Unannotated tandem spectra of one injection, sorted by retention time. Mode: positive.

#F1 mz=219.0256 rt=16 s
strong (>30%): 156.8840 219.0257
weak (<5%): 120.9570 158.8872 158.9268 162.9515

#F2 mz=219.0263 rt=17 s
strong (>30%): 104.1064 219.0247
medium (5-30%): 118.0888 156.8844 158.9258
weak (<5%): 150.9969 160.0330

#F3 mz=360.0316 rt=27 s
strong (>30%): 152.0580 360.0325
medium (5-30%): 85.0257 126.0187 132.1043 136.0615 150.0740 163.0658 165.0536 167.9917 169.9918 173.9794 177.0619 182.0876 184.0710 185.9631 197.9837 204.0032 215.9645 226.0384 269.9720 282.0476

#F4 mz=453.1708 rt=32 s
strong (>30%): 132.1007 212.0559 322.0761
medium (5-30%): 86.0939 130.0513 133.0960 137.0454 148.0590 152.0367 156.0288 194.0475 213.0554 222.0367 240.0503 258.0602 276.0713 286.0605 304.0685 323.0768
weak (<5%): 188.9852 278.1652 361.0455

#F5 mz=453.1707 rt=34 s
strong (>30%): 132.1022 304.0645 322.0781
medium (5-30%): 86.0942 137.0444 176.0363 194.0452 212.0527 222.0349 240.0483 258.0583 276.0712 286.0529 288.0572 323.0779
weak (<5%): 130.0508 133.1043 138.0168 156.0285 184.0609 213.0530 287.0605

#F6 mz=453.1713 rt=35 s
strong (>30%): 132.1010 322.0756
medium (5-30%): 86.0944 130.0490 137.0444 174.0381 194.0450 212.0554 240.0492 258.0610 276.0692 286.0536 304.0662 323.0823
weak (<5%): 156.0280 213.0581 277.0750 305.0698

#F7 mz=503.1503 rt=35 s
strong (>30%): 136.0733 165.0542 182.0804 322.0756
medium (5-30%): 123.0438 183.0819 194.0443 212.0522 222.0381 258.0640 286.0565 304.0625
weak (<5%): 119.0491 166.0517 276.0672 324.0804

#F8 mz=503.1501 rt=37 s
strong (>30%): 182.0795 322.0747
medium (5-30%): 123.0474 130.0490 136.0764 165.0539 174.0372 183.0818 184.0783 212.0559 240.0437 258.0607 276.0695 304.0662 501.0131
weak (<5%): 124.0512 147.0424 148.0588 176.0337 194.0452 333.9242 394.0029

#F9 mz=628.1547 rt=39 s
strong (>30%): 130.0488 148.0588 304.0673 305.0967 322.0761 613.1594
medium (5-30%): 84.0452 149.0638 212.0568 231.0419 235.0205 258.0618 276.0703 286.0533 306.0973 307.0894 308.0918 323.0738 327.0742 355.0715 614.1550 615.1528

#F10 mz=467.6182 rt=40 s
strong (>30%): 231.0420 304.0642 307.0829 322.0746
medium (5-30%): 84.0429 130.0493 130.0890 131.0488 174.0392 177.0315 179.0456 185.0338 194.0455 212.0519 235.0207 240.0509 258.0587 276.0720 286.0524 323.0817 355.0738 409.0865

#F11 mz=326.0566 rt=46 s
strong (>30%): 326.0591
medium (5-30%): 76.0181 88.0406 124.0018 130.0488 133.9576 152.8794 162.9303 183.1024 205.0252 208.0654 209.0010 217.9899 225.9849 235.2357 240.9594 242.0033 269.0948 301.9687 307.0701 312.0497 319.0558

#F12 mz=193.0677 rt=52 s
strong (>30%): 132.9581 136.0615 150.9666 164.9889 170.0645
medium (5-30%): 88.0213 111.0813 113.0227 114.9467 131.9724 137.0582 141.0172 145.9678 146.0572 147.9855 148.9708 149.9632 150.9948 153.9821 174.9810 184.0948 193.0668

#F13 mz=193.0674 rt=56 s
strong (>30%): 136.0621 170.0682
medium (5-30%): 87.0437 88.0198 90.0352 128.9821 132.9605 137.0627 146.0271 146.0570 146.9336 150.9678 151.9787 152.1154 162.8338 170.0199 170.9770 171.0629 173.9881 174.0566 174.9688 186.9303

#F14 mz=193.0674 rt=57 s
strong (>30%): 136.0598 170.0654 193.0644
medium (5-30%): 88.0224 114.9462 128.9815 132.9647 133.9274 134.0228 137.0652 144.0368 148.1117 149.9837 150.9672 151.9699 159.0972 165.0008 168.9792 173.9838 174.9885 176.9987 186.9555

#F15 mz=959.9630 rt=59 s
strong (>30%): 959.9646
medium (5-30%): 135.0300 152.0519 306.0788 362.0160 407.0694 420.9911 429.0990 444.0225 452.4466 479.9801 518.0253 518.9979 699.0996 714.8268 814.5292 868.5554 871.9694 908.0388 923.0453 938.0832 958.0057

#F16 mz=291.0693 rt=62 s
strong (>30%): 159.0268
medium (5-30%): 110.9772 120.0834 148.0708 195.9998 214.0804 214.9509 215.1346 224.0557 229.0117 247.0867 250.0404 272.1956 279.0380
weak (<5%): 187.9176 190.9960

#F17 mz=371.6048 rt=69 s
strong (>30%): 84.0439 130.0519 168.0623 177.0306 179.0469 192.9824 220.9969 307.0812 308.0876 334.1022
medium (5-30%): 131.0476 135.1151 137.0456 162.0233 226.9893 231.0441 233.0359 239.0051 340.0877 347.9581 355.0729 356.0861

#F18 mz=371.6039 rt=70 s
strong (>30%): 130.0465 307.0837 334.0892
medium (5-30%): 84.0443 107.0447 128.9710 145.0834 162.0226 177.0310 179.0467 199.0716 200.0551 211.0188 218.0647 231.0442 239.0019 243.0478 298.0947 308.0850 355.0734 357.0800 369.1749

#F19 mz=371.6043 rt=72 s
strong (>30%): 84.0438 130.0471 307.0837 308.0800 334.0999 363.1006
medium (5-30%): 131.0376 135.0360 177.0358 179.0446 197.2179 211.0158 231.0446 245.0599 276.0734 325.9534 340.0859 340.1897 343.3000 355.0711 361.1875 364.0845

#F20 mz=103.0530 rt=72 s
strong (>30%): 103.0537
medium (5-30%): 93.6030

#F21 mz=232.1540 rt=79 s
strong (>30%): 232.1561
medium (5-30%): 85.0285 98.9757 100.9701 132.9406 143.9926 150.9661 153.0621 158.0089 173.0828 188.9227 190.9603 191.9492 202.9380 208.9760 222.0051
weak (<5%): 132.9591 162.9665 170.9151 189.9766

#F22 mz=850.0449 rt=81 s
strong (>30%): 808.0046 850.0500
medium (5-30%): 175.9876 215.9701 225.8896 238.9487 339.9335 439.7971 471.9565 518.6704 563.9561 577.9816 675.9585 720.6102 758.9140 780.1345 807.9026 809.0073 809.9529
weak (<5%): 391.9149 515.8461 766.2230

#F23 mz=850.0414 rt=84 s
strong (>30%): 807.9986 809.0001 850.0467
medium (5-30%): 460.9939 524.1386 543.9840 563.9882 655.9554 675.9796 685.1591 702.9503 761.1648
weak (<5%): 136.0561 190.0635 451.9435 528.9484 530.4536 543.4519 583.9764 752.7828 790.4355 810.0248

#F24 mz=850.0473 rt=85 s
strong (>30%): 808.0016 850.0479
medium (5-30%): 135.9771 175.9871 492.9612 570.9466 675.9768 727.3326 764.5213 807.7888 807.8799 809.0061
weak (<5%): 320.9142 323.9077 330.9283 388.9801 411.9349 442.0070 449.9474 543.9552 583.8517 715.6959

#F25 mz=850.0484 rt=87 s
strong (>30%): 807.9991 850.0488
medium (5-30%): 97.0272 254.9704 335.9980 359.9474 401.9570 471.9698 563.9777 675.9844 807.9316 808.9706 809.0101
weak (<5%): 233.9784 320.9163 391.9299 584.3504 592.0046 622.9306 665.9913 669.9468 807.7300

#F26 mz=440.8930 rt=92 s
strong (>30%): 440.8948
medium (5-30%): 129.1014 134.0431 205.1356 231.0941 252.0762 257.1555 434.8854 438.8973 439.2260
weak (<5%): 101.0725 128.0853 131.0523 137.0414 188.0813 215.0950 254.1533 305.1718 334.1965 339.2202 340.2021 435.2201

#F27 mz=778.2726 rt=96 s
strong (>30%): 778.2704
medium (5-30%): 132.0759 187.0711 192.0568 226.0679 241.0831 243.1102 252.0715 259.0900 274.8316 305.9865 327.1281 355.1300 373.1379 388.1276 464.0852 484.1670 501.1913 502.1724 536.0043 726.1738 774.8549

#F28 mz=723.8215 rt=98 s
strong (>30%): 723.8201
medium (5-30%): 129.1020 136.0614 171.1109 183.9237 200.0765 219.1043 221.0947 240.1259 294.0572 325.1913 348.9205 353.0927 374.1165 413.1591 529.8585 531.1594 555.9090 586.7662 720.3419 721.3668 721.5206

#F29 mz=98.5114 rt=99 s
strong (>30%): 77.9969 87.0039 96.0092

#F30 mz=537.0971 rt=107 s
strong (>30%): 136.0603 428.0346 508.0035 537.0981
medium (5-30%): 84.0422 129.1046 130.1055 149.0620 159.0641 177.0307 288.0588 293.0990 341.0940 410.0245 429.0378 437.1548 464.1197 491.7644 503.1712 521.2075 534.9148 535.2820

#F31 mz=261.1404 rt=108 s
strong (>30%): 86.0958 132.1007 261.1396
medium (5-30%): 84.0451 130.0505 142.0478 198.1114 199.1150 244.1241
weak (<5%): 84.0790 120.0778 126.0376 129.1049 132.0687 139.9998 174.9845 188.0722 237.0233 242.0957 244.1554 253.1175 256.1666

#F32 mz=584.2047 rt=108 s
strong (>30%): 325.0992 454.1397 584.2055
medium (5-30%): 118.0331 129.1028 147.0573 177.0318 201.1348 231.0408 254.0621 298.1009 326.1000 436.1359 455.1630 539.2751 558.5531 558.7979 566.1876 580.9744 581.7997
weak (<5%): 241.1331 581.2809

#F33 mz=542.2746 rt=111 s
strong (>30%): 542.2779
medium (5-30%): 86.0959 129.1025 141.0991 169.0970 396.2144 507.4962 540.7644
weak (<5%): 84.0798 102.0550 127.0900 148.0611 190.0854 227.1022 475.9419 498.4981 506.7711 507.2574 539.2568 539.3088 540.2302 540.2657

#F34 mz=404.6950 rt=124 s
strong (>30%): 86.0949 120.0807 217.0756
medium (5-30%): 87.0514 87.1016 132.1034 166.0937 189.0829 199.0717 229.1202 235.1120 276.1349 279.1595 281.1878 332.1900 334.7491 347.1704 373.6806 380.6695 381.1711 396.1773 402.7195

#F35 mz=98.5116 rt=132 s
strong (>30%): 87.0032 96.0100

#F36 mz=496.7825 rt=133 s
strong (>30%): 496.7820
medium (5-30%): 86.0942 120.0781 129.0833 129.1052 136.0744 142.1087 169.0970 172.0200 187.1420 223.1052 245.1813 316.1639 420.1717 447.7496 456.8766 494.2444
weak (<5%): 223.0734 261.0982 346.0603 385.2535 493.6507

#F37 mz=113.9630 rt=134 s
strong (>30%): 90.9489 113.9635
medium (5-30%): 100.9426

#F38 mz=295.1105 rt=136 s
strong (>30%): 102.0353 120.0777 295.1067
medium (5-30%): 85.0084 108.0462 117.0679 131.0009 131.0482 131.0882 140.9956 155.0657 166.0847 192.1005 208.0956 226.9854 233.0289 247.9997 249.0982 255.1334 269.0436 279.0826 279.2196

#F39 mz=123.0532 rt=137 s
strong (>30%): 113.9628 123.0541
medium (5-30%): 79.0528 95.0529 105.0650 112.0168

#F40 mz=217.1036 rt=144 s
strong (>30%): 217.1038
medium (5-30%): 107.0405 114.1254 131.9737 133.0997 135.9682 150.9729 151.9375 155.9756 158.0108 173.9887 174.9521 194.9847 195.0653 209.9781

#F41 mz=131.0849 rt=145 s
strong (>30%): 131.0834
medium (5-30%): 115.0525

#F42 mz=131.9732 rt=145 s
strong (>30%): 86.0963 91.0538 113.9620 115.0525 116.0604 131.9764

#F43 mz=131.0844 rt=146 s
strong (>30%): 131.0851
medium (5-30%): 86.0947
weak (<5%): 84.0395 89.9639 108.9124 113.9609 128.0645

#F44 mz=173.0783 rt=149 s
strong (>30%): 173.0775
medium (5-30%): 111.9819 117.0676 131.9249 132.9545 149.9381 149.9654 150.0132 154.0665 155.9758 167.9700 170.1530

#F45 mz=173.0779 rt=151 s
strong (>30%): 173.0764
medium (5-30%): 109.9899 129.9940 131.0290 131.9285 150.0117 155.9698 159.9327 167.9476
weak (<5%): 84.9567 150.8986

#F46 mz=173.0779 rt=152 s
strong (>30%): 173.0777
medium (5-30%): 90.9036 130.9610 132.0027 137.0558 149.9497 150.0157 150.9697 154.9810 155.9830

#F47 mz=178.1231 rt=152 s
strong (>30%): 178.1236
medium (5-30%): 91.0516 97.9893 113.9653 115.9527 118.9224 128.0609 134.0131

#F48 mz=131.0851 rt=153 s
strong (>30%): 86.0955 131.0820
medium (5-30%): 113.9018 113.9632 122.0176

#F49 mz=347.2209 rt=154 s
strong (>30%): 347.2242
medium (5-30%): 97.0201 117.0706 121.0634 137.0454 145.1006 147.0768 163.1108 167.0696 187.0043 195.1081 197.1281 222.9706 227.1495 240.9072 271.1704 273.0646 285.1848 294.1945 303.1822 321.0246 345.2287

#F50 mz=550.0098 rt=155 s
strong (>30%): 526.9893
medium (5-30%): 92.9479 129.0977 155.1168 195.1189 229.9173 247.9319 301.0093 340.1341 401.4500 411.2030 430.9020 439.9933 456.9558 474.7397 490.8960 526.5081 527.0391 527.5040 528.4664 539.0015 544.6356

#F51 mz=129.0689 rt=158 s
strong (>30%): 129.0688
medium (5-30%): 112.9629 117.0078

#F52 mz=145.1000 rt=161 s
strong (>30%): 145.1002
medium (5-30%): 90.9053 91.0534 103.0932 117.0705 130.0841

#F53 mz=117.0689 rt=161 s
strong (>30%): 115.0542 117.0690

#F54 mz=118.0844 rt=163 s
strong (>30%): 118.0839
medium (5-30%): 89.9056

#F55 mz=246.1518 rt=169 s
strong (>30%): 229.1269 246.1529
medium (5-30%): 101.0409 123.1167 129.0709 142.1623 145.0652 185.0195 200.1422 220.0442 227.1245 230.1268
weak (<5%): 83.0186 83.9305 97.9907 134.0257 233.1593 240.9930 244.1658

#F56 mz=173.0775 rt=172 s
strong (>30%): 131.9281 149.9403 173.0766
medium (5-30%): 90.8996 117.1042 126.9826 131.9099 150.0105 154.9971 157.9710 161.0910 167.0759 167.9721 170.0403

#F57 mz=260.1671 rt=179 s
strong (>30%): 260.1670
medium (5-30%): 80.9464 84.0799 95.0843 131.0815 133.0835 156.1734 164.9751 183.1090 193.9794 195.0107 196.9631 207.0675 211.1072 243.1453

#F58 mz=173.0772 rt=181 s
strong (>30%): 173.0766
medium (5-30%): 84.9611 131.9279 133.9310 136.9350 141.1244 145.9699 148.0739 148.9772 149.9369 151.9326 153.9565 167.9733
weak (<5%): 90.9042 150.9681 152.1745

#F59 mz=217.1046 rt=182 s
strong (>30%): 217.1014
medium (5-30%): 125.0238 132.9540 132.9826 155.0076 171.9849 189.0750
weak (<5%): 141.0006 174.9462 176.9562

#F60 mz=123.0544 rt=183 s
strong (>30%): 123.0551
medium (5-30%): 79.0080 113.9631 121.0421

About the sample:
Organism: Mus musculus
MS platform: Bruker impact HD (Q-TOF)
Study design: Untargeted metabolomics of maternal and fetal samples from mice at embryonic day 15.5 in a maternal immune stimulation (MIA) pregnancy model.
Sample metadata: time: embryonic day 15.5
Project: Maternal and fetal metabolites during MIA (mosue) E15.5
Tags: pregnancy, microbiome, fetomaternal, E15.5
